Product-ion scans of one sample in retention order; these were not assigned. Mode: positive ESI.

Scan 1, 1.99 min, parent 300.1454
mz|Relative intensity
112.1116|104
115.1477|79
123.0424|84
125.1077|51
173.1362|102
186.1277|49
187.0539|180
243.0867|100
251.1382|75
282.2906|999
283.2474|400

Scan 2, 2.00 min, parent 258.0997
mz|Relative intensity
143.1668|13
209.8816|13
223.2845|14
254.1620|20
258.0969|999

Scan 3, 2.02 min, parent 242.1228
mz|Relative intensity
81.0418|110
88.1219|105
140.9042|119
184.1561|170
186.0741|301
206.2313|562
213.8616|124
224.1578|782
225.1961|999

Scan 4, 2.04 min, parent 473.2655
mz|Relative intensity
156.9707|239
309.0028|176
314.0449|727
318.9736|261
327.3091|210
338.7102|740
353.3083|394
358.1878|535
369.3694|326
371.2783|267
381.1176|999
383.3338|408
390.8849|240
399.3546|165
412.0627|155
413.0435|123
415.0063|924
428.0436|232
429.0010|389
437.3849|162
442.9237|245
454.5154|205

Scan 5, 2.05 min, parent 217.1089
mz|Relative intensity
129.1083|113
155.1703|889
158.1040|233
173.1747|803
199.1410|999

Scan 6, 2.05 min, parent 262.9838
mz|Relative intensity
92.9429|186
105.0402|999
121.0372|149
123.1552|176
125.0782|81
137.1269|310
151.0713|173
164.1184|66
175.0652|164
191.1614|152
205.1444|109
217.1546|321
245.2529|263

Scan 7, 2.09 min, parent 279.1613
mz|Relative intensity
99.8578|347
100.0223|323
121.8660|309
128.8724|345
134.8369|325
220.9721|999
264.2523|350

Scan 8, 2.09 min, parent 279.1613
mz|Relative intensity
95.0056|48
149.0678|382
167.0328|133
205.0150|999
221.1785|272
243.2092|355
251.0894|50

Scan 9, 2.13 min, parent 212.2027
mz|Relative intensity
124.0692|63
136.9577|186
138.1125|267
153.1683|437
154.1117|127
194.1768|999
195.2141|332

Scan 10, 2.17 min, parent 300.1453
mz|Relative intensity
99.1144|131
123.1457|86
126.0879|99
170.1894|153
199.0792|44
209.9810|107
216.1335|326
256.2396|98
258.9289|108
273.1419|41
281.2818|175
282.2566|999
283.2391|344

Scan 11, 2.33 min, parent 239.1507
mz|Relative intensity
89.0400|310
133.0346|999
151.0152|99
177.1405|239
195.1425|87
221.1116|98

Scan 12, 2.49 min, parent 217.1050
mz|Relative intensity
83.0905|78
133.1269|122
143.1826|49
155.1384|677
173.1773|999
175.1964|88
199.1957|796

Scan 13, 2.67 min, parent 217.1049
mz|Relative intensity
57.0569|46
83.0825|49
84.0943|152
111.0784|52
125.0318|47
147.1099|51
155.0988|999
173.1286|644
185.0857|171
199.0816|743

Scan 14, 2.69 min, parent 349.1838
mz|Relative intensity
91.0542|8
94.1281|5
184.9799|6
254.1967|5
256.2264|8
288.1725|16
305.1566|13
331.1553|51
349.1866|999

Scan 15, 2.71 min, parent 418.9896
mz|Relative intensity
90.9767|44
104.9923|660
172.9795|217
186.9956|999
254.9828|95
268.9993|85

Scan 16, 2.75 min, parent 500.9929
mz|Relative intensity
104.9925|407
128.9532|102
172.9804|174
186.9958|999
254.9833|192
268.9993|359

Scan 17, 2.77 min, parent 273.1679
mz|Relative intensity
94.9980|166
99.1203|56
111.1157|123
156.0356|145
198.1207|374
199.0952|105
201.1565|298
204.9490|55
212.2244|419
213.2686|83
215.0790|463
219.2461|205
241.2317|296
245.0511|272
255.2302|999

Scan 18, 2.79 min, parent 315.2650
mz|Relative intensity
254.2119|999
315.2645|377

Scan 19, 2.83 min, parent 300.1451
mz|Relative intensity
155.1244|67
170.8635|67
184.1724|137
199.0085|57
244.1008|41
254.2155|40
265.0777|81
267.1904|52
281.1584|83
282.2581|188
283.2198|999

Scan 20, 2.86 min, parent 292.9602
mz|Relative intensity
101.0733|189
121.0642|108
128.8488|999
149.1187|87
165.1103|40
166.2080|172
189.2029|54
203.1647|65
205.0411|58
217.1836|84
232.1849|169
235.1258|56
236.0781|115
237.2534|361
246.2361|62
250.2304|98
257.1860|148
274.1901|111
275.2947|935

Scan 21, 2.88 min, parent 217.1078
mz|Relative intensity
129.1502|68
147.1053|71
155.0876|639
156.1316|41
173.1760|668
176.1839|50
199.1952|999

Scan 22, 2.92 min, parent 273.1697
mz|Relative intensity
159.0461|88
171.1635|376
183.1867|739
185.0376|132
191.1753|209
215.1429|293
231.2264|669
237.2809|999
241.2036|613

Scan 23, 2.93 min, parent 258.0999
mz|Relative intensity
116.0036|235
186.0857|64
223.1701|157
226.2531|62
230.9413|100
239.2751|321
240.1592|132
241.2115|999

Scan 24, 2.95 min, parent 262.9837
mz|Relative intensity
105.1342|999
137.1271|272
164.1922|147
181.0649|60
203.2233|318
205.1891|51
217.1921|284
244.2541|131

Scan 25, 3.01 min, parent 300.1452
mz|Relative intensity
95.0017|88
97.1057|57
162.1700|85
168.1209|50
212.2121|63
222.1860|50
227.2426|99
240.1071|63
254.1909|609
264.2216|110
282.2312|840
283.2303|999
284.0250|99

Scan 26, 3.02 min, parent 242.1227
mz|Relative intensity
96.0860|121
101.9902|78
107.1234|90
112.1510|137
137.1839|92
200.2235|178
206.1626|58
208.7853|133
224.2010|999
225.2256|608

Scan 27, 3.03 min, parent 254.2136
mz|Relative intensity
80.9473|108
92.1020|331
138.1191|395
166.2090|326
194.0118|63
194.9987|623
197.1797|51
212.2008|605
219.2506|350
226.0708|343
236.2821|999
237.2365|266

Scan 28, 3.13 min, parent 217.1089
mz|Relative intensity
87.0921|44
111.1048|114
142.1387|112
155.1506|592
157.0670|57
158.0630|117
173.1447|731
199.1466|999

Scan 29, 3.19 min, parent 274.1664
mz|Relative intensity
60.0062|75
116.1214|256
172.1454|999
183.1084|58
199.1713|251
215.0976|55
216.1048|87
218.2166|64
227.9195|78
232.2768|68
238.0750|77
256.2473|848
257.8160|74

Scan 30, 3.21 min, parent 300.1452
mz|Relative intensity
211.2495|76
215.0250|84
227.1041|57
241.1116|82
242.2742|56
254.2932|999
257.2306|87
259.0555|49
267.9622|114
269.3073|92
281.0016|54
282.2703|564
283.2400|898
291.2563|117

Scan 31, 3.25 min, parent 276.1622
mz|Relative intensity
151.1848|129
172.2186|272
173.0628|58
174.1963|219
205.0724|51
216.1991|82
217.0907|56
218.1445|999
233.1591|126
258.2762|204
259.2200|189

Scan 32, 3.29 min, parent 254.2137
mz|Relative intensity
74.0098|89
124.0585|61
127.1342|239
129.0276|46
194.2286|226
208.1815|44
222.1835|587
226.1691|100
236.1944|999

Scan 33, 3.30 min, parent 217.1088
mz|Relative intensity
67.0649|43
111.1048|98
129.1487|211
155.0585|993
158.1612|228
161.1898|168
173.0529|839
199.1770|999

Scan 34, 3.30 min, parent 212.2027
mz|Relative intensity
112.1169|864
126.1703|64
136.1050|246
141.0345|310
150.1363|292
153.1926|469
169.0588|44
170.1737|71
178.2023|559
178.9947|88
194.1569|999

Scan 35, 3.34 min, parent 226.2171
mz|Relative intensity
90.1248|46
95.0992|99
109.1494|242
136.1465|446
149.1599|112
150.0587|360
155.1694|144
208.2096|999
209.2080|597

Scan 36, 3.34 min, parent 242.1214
mz|Relative intensity
107.0861|11
112.0679|11
140.1408|10
155.1602|12
164.0444|11
242.1211|999

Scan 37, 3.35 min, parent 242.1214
mz|Relative intensity
80.9328|148
142.1670|194
149.1899|73
186.1602|50
200.2487|85
206.2471|208
223.1184|225
224.2402|999
225.2398|531

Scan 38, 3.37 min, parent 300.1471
mz|Relative intensity
69.0756|78
173.0969|84
184.2086|109
199.0779|48
225.2382|54
226.2085|56
240.2199|96
254.2296|671
255.2784|263
256.1974|139
257.9737|42
264.1096|58
268.2883|227
282.2936|513
283.2040|999

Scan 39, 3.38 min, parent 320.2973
mz|Relative intensity
169.0578|71
202.9993|96
217.0097|217
219.2693|105
230.1170|195
233.2343|308
250.0489|52
260.1378|376
261.2329|79
263.0998|311
274.2630|101
275.1826|205
284.2585|86
293.0536|52
302.2807|999
303.2880|211

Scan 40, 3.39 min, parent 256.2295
mz|Relative intensity
98.9752|57
100.0284|33
111.1171|32
156.1378|62
180.8100|32
194.0093|57
194.1911|35
224.0169|32
224.2011|103
238.2172|153
256.2276|999

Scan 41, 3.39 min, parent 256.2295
mz|Relative intensity
143.0684|312
151.1571|41
156.0984|332
163.2128|49
184.2218|45
203.2272|89
224.2261|999
238.1828|967

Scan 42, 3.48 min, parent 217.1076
mz|Relative intensity
89.0832|90
97.1069|59
109.1216|50
111.0262|106
129.1179|294
155.0695|767
157.1125|107
158.0187|351
161.1758|50
173.1057|999
199.0938|944

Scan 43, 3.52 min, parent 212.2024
mz|Relative intensity
136.1541|999
153.1572|416
166.1980|107
178.1951|372
194.1313|499
195.1795|90

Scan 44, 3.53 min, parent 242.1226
mz|Relative intensity
95.0186|512
99.1349|515
122.0503|710
154.0794|999
197.1566|395
206.1899|271

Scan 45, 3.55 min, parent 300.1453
mz|Relative intensity
102.1278|253
123.1026|64
165.1725|78
169.0450|62
185.1949|105
199.1144|47
226.1571|43
237.2212|50
238.2039|483
239.2458|293
240.0094|47
243.2871|186
247.2334|60
251.1636|61
256.8998|57
264.1698|59
265.1491|168
281.2465|95
282.2177|452
283.2918|999

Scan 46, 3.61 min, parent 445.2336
mz|Relative intensity
265.8917|44
295.7932|135
301.1179|70
303.0782|78
315.1515|57
333.3033|41
341.1294|297
355.0986|41
362.8613|253
367.3985|63
386.0577|104
387.2657|159
400.7673|104
409.2053|139
413.1981|83
422.2359|70
426.3874|48
427.3131|190
428.4775|396
429.1772|999
436.2609|91
436.9069|130

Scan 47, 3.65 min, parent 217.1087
mz|Relative intensity
129.0175|189
135.1685|68
155.1645|343
158.1085|63
173.1325|653
175.1014|63
199.2368|999
200.2180|178

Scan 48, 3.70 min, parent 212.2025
mz|Relative intensity
116.0640|57
122.1562|122
124.1338|63
127.0890|73
140.1293|227
148.1634|102
180.1694|237
194.2231|999
195.2039|281

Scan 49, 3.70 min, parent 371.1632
mz|Relative intensity
118.8825|12
153.9239|14
177.8718|14
191.2257|11
202.1546|14
212.9424|14
231.8961|11
291.3024|19
295.8376|14
310.1521|30
310.2753|161
371.1629|999

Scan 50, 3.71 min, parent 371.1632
mz|Relative intensity
101.0804|41
111.0621|47
129.1274|344
147.0315|182
221.2109|67
227.0593|73
241.2048|210
259.1880|768
268.2883|187
299.2968|44
310.2885|999
311.1725|140
312.2720|85
313.2781|65
339.2829|58
353.4007|178
354.4097|143
355.1992|128
361.3721|86

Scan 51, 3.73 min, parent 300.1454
mz|Relative intensity
103.0822|116
110.0657|58
126.1350|44
216.1757|105
254.2722|946
258.2888|80
268.1918|180
272.1469|43
273.2745|99
281.2577|999
282.3401|489
283.3055|609

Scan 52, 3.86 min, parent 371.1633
mz|Relative intensity
129.1093|216
147.1223|195
177.1484|71
227.2302|60
241.1643|142
259.2327|631
271.2187|42
310.3000|999
352.6526|54
354.7411|63
362.3470|42

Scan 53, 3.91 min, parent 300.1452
mz|Relative intensity
128.1090|119
129.1629|118
137.1065|189
188.1854|66
199.9167|240
208.7551|58
211.8536|139
225.2276|288
232.1801|134
239.2961|384
240.1230|135
241.1081|52
242.1755|365
243.1882|232
244.2489|83
264.0832|279
268.1718|380
281.1828|172
282.2789|999
283.2505|784

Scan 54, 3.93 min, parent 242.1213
mz|Relative intensity
157.1718|53
181.1057|62
207.1813|46
211.2168|130
223.2190|60
224.2405|264
225.2269|999

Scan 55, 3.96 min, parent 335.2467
mz|Relative intensity
238.2169|848
274.1937|999
299.2690|48
335.2470|244

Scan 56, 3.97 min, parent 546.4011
mz|Relative intensity
417.3071|123
528.6942|105
529.4652|999

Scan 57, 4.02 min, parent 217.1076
mz|Relative intensity
125.0590|75
155.0678|382
157.2054|138
158.1199|54
173.0778|886
199.1362|999

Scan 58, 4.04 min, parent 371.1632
mz|Relative intensity
111.0838|165
129.0544|422
146.9444|420
241.2131|206
254.2581|49
259.3009|502
271.2160|73
283.1941|76
289.1423|59
310.2346|999
311.3133|273
313.1611|76
325.3147|44
329.3482|43
334.3575|41
336.3970|44
339.3716|62
353.3739|227
354.3746|140
355.1876|156

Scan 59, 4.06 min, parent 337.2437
mz|Relative intensity
238.2171|799
276.1908|999
299.2704|126
337.2435|541

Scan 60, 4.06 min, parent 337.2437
mz|Relative intensity
238.2721|116
275.2610|73
276.1901|999
299.2287|269
319.3012|50

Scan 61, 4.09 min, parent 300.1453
mz|Relative intensity
168.1784|56
171.1252|48
199.1678|60
238.2399|999
240.1772|117
254.2519|106
268.2704|41
281.2174|204
283.3092|415

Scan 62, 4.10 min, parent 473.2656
mz|Relative intensity
208.8870|186
228.2581|178
238.1801|87
251.1111|192
285.0975|105
315.2642|194
323.1977|157
330.3425|123
349.3428|86
357.2616|999
357.9384|85
371.4460|112
381.4073|137
404.4425|105
413.0917|143
413.8587|185
415.1682|609
427.3468|127
432.3145|287
437.3153|350
443.3603|292
456.4324|345

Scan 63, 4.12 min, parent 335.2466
mz|Relative intensity
238.2171|999
274.1940|975
299.2704|130
335.2473|234

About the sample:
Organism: Homo sapiens
Instrument: LTQ Orbitrap Velos
Material: cells
Strain: HEK293T
Time: 48 h
Treatment: viral protein ORF3a plasmid
Dataset: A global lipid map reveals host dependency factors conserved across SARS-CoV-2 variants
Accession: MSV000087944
